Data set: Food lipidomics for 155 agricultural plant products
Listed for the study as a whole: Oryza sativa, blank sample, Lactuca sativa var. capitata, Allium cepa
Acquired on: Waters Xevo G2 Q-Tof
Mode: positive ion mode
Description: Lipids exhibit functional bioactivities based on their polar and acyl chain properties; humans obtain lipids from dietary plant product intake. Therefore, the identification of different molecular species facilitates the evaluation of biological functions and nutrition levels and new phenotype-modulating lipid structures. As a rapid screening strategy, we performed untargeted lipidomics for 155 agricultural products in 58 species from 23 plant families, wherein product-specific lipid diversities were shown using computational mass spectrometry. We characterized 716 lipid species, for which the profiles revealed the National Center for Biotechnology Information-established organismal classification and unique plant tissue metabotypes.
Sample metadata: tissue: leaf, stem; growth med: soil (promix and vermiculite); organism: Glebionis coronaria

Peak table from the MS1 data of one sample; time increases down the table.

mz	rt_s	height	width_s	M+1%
445.370	640	3.9e2	4	-
190.958	640	9.0e2	11	-
696.461	640	4.9e2	2	-
129.103	640	4.4e2	3	-
955.896	640	3.4e2	1	-
806.833	640	3.1e2	1	-
537.443	640	3.2e2	2	-
914.866	641	1.3e3	7	-
871.572	641	1.1e3	4	62
410.392	641	4.3e2	3	-
695.457	641	4.0e2	4	-
171.132	641	3.8e2	3	-
716.504	641	5.9e2	1	-
169.132	641	3.9e2	2	-
674.477	641	3.4e2	2	-
111.091	641	3.4e2	2	-
575.509	641	3.2e2	6	-
199.167	641	3.0e2	2	-
714.506	641	7.6e2	4	-
712.495	641	4.5e2	3	-
713.506	641	4.1e2	2	-
894.546	641	3.5e2	2	-
118.088	641	3.4e2	2	-
1218.925	642	3.1e2	2	-
1217.951	642	6.6e2	2	-
712.481	642	5.2e2	3	-
183.148	642	4.5e2	3	-
915.872	642	1.2e3	3	34
1129.051	642	8.2e2	4	-
1215.928	642	6.1e2	3	-
872.585	642	6.1e2	2	-
805.830	643	4.0e2	3	-
690.490	643	6.4e2	2	-
714.496	643	1.2e3	2	-
338.345	643	5.0e2	1	-
872.537	643	3.0e2	2	-
188.956	644	6.6e2	2	-
978.866	644	5.1e2	2	74
537.447	644	3.3e2	2	-
125.110	644	2.9e2	2	-
1215.946	644	6.0e2	2	-
410.383	644	3.6e2	3	-
1217.934	644	6.3e2	2	-
190.966	644	4.2e2	2	-
873.593	644	3.0e2	4	-
241.200	644	5.6e2	2	-
111.093	644	5.6e2	2	-
392.286	645	4.0e2	4	-
279.158	645	3.8e2	6	-
195.122	645	3.2e2	3	-
1216.935	645	4.1e2	5	-
430.374	645	3.3e2	2	-
697.466	645	3.8e2	2	-
871.576	646	1.1e3	4	-
714.508	646	8.7e2	3	-
758.565	646	5.5e2	10	-
872.606	646	4.4e2	2	-
1128.055	646	1.4e3	3	-
690.508	646	9.6e2	4	-
413.802	646	3.9e2	2	-
893.547	646	3.6e2	2	-
409.383	646	1.3e3	3	-
715.506	646	4.9e2	2	-
1217.921	646	3.5e2	4	-
719.456	647	3.3e2	5	-
713.488	647	3.1e2	4	-
1218.943	647	4.0e2	3	-
688.488	647	3.2e2	2	-
430.383	647	3.0e2	2	-
714.496	647	8.4e2	2	-
537.441	647	4.0e2	1	-
149.026	648	6.6e2	2	-
169.132	648	5.8e2	5	-
429.374	648	1.2e3	5	-
188.959	648	8.6e2	6	-
716.527	648	3.6e2	2	-
125.108	648	3.2e2	10	-
871.573	649	1.1e3	2	-
536.432	649	3.7e2	1	-
171.151	649	3.4e2	3	-
1216.918	649	3.1e2	2	-
241.202	649	5.7e2	2	-
1127.050	650	6.7e2	2	-
149.021	650	6.5e2	3	-
1234.088	650	4.2e2	2	-
151.124	650	3.8e2	3	-
429.366	650	6.1e2	2	-
536.442	650	4.9e2	4	-
338.345	650	3.1e2	2	-
695.456	650	3.9e2	8	-
111.090	650	3.7e2	1	-
279.165	650	3.2e2	2	-
872.573	650	6.0e2	6	61
894.524	650	3.3e2	2	-
758.566	650	3.2e2	2	-
139.123	651	3.1e2	2	-
409.384	651	9.9e2	4	-
536.432	651	5.0e2	5	-
954.907	651	3.1e2	3	-
147.933	651	9.0e2	5	-
429.384	651	6.0e2	2	-
207.159	651	4.2e2	2	-
450.354	652	3.5e2	2	-
149.025	652	7.9e2	3	-
199.168	652	3.7e2	5	-
691.507	652	3.5e2	4	-
907.522	652	3.4e2	2	-
954.886	653	7.0e2	2	-
111.093	653	3.6e2	4	-
114.093	653	3.2e2	4	-
129.101	653	3.3e2	6	-
872.595	654	4.9e2	3	-
691.518	654	3.9e2	3	-
392.277	654	6.3e2	3	-
954.900	655	5.8e2	2	-
128.110	655	4.1e2	3	-
717.453	655	3.1e2	2	-
908.521	655	3.4e2	3	-
207.155	655	3.2e2	1	-
536.423	655	4.4e2	1	29
954.923	655	4.2e2	4	-
170.129	656	1.1e3	20	-
915.880	656	1.0e3	2	49
714.505	656	1.0e3	5	-
712.494	656	5.2e2	3	-
688.493	656	4.9e2	3	-
780.557	656	4.1e2	2	-
391.287	656	1.3e3	9	27
955.905	656	5.8e2	5	-
171.144	656	4.2e2	2	-
955.873	656	3.6e2	4	-
873.558	656	3.4e2	2	-
758.567	656	3.4e2	2	-
956.935	656	3.2e2	2	-
915.869	656	1.3e3	5	-
956.884	656	5.6e2	1	-
279.160	657	4.7e2	3	-
916.860	657	5.2e2	3	22
129.104	657	4.5e2	4	-
167.035	657	4.3e2	4	-
149.023	657	7.2e2	10	-
111.090	657	4.5e2	1	-
199.171	657	3.6e2	3	-
690.500	657	1.0e3	3	-
716.520	657	4.3e2	2	-
128.106	657	3.4e2	2	-
1005.754	657	3.4e2	2	-
188.959	658	1.1e3	6	-
575.501	658	3.5e2	2	-
956.938	658	6.0e2	2	-
207.159	658	3.2e2	3	-
125.108	658	3.5e2	2	-
691.510	659	3.6e2	5	-
279.155	659	6.0e2	2	-
955.926	659	3.1e2	3	-
169.133	659	6.5e2	5	-
695.463	659	3.6e2	3	-
114.089	660	3.2e2	1	-
697.487	660	6.7e2	2	-
199.166	660	4.6e2	3	-
241.205	660	4.1e2	3	-
780.540	660	3.3e2	2	-
167.032	660	3.1e2	3	-
714.499	660	5.9e2	1	-
151.124	660	3.2e2	2	-
118.086	660	3.6e2	2	-
279.158	661	4.3e2	3	-
171.146	661	3.3e2	3	-
894.545	661	3.1e2	2	-
409.386	661	6.2e2	2	-
125.105	661	5.6e2	1	-
207.157	661	5.5e2	2	-
894.526	661	4.5e2	3	-
712.492	661	7.0e2	4	-
1248.084	661	5.8e2	2	-
758.563	661	3.8e2	2	-
1247.080	662	4.2e2	4	-
695.474	662	5.2e2	3	-
536.436	662	4.2e2	7	-
169.134	663	5.6e2	6	-
688.496	663	4.7e2	1	-
719.462	663	3.1e2	3	-
149.026	664	8.3e2	4	-
714.505	664	7.1e2	2	-
756.559	664	3.7e2	2	-
695.444	664	4.4e2	2	-
183.148	664	4.2e2	1	-
139.124	665	5.5e2	2	-
392.288	665	4.8e2	3	-
241.207	665	3.5e2	2	-
149.028	665	7.5e2	2	-
872.575	665	5.3e2	4	-
111.092	665	3.1e2	2	-
241.201	666	6.3e2	2	-
149.021	666	6.0e2	3	-
169.136	666	5.8e2	2	-
691.504	666	3.0e2	3	-
190.958	666	9.5e2	14	-
716.496	667	5.2e2	2	-
171.151	667	4.6e2	2	-
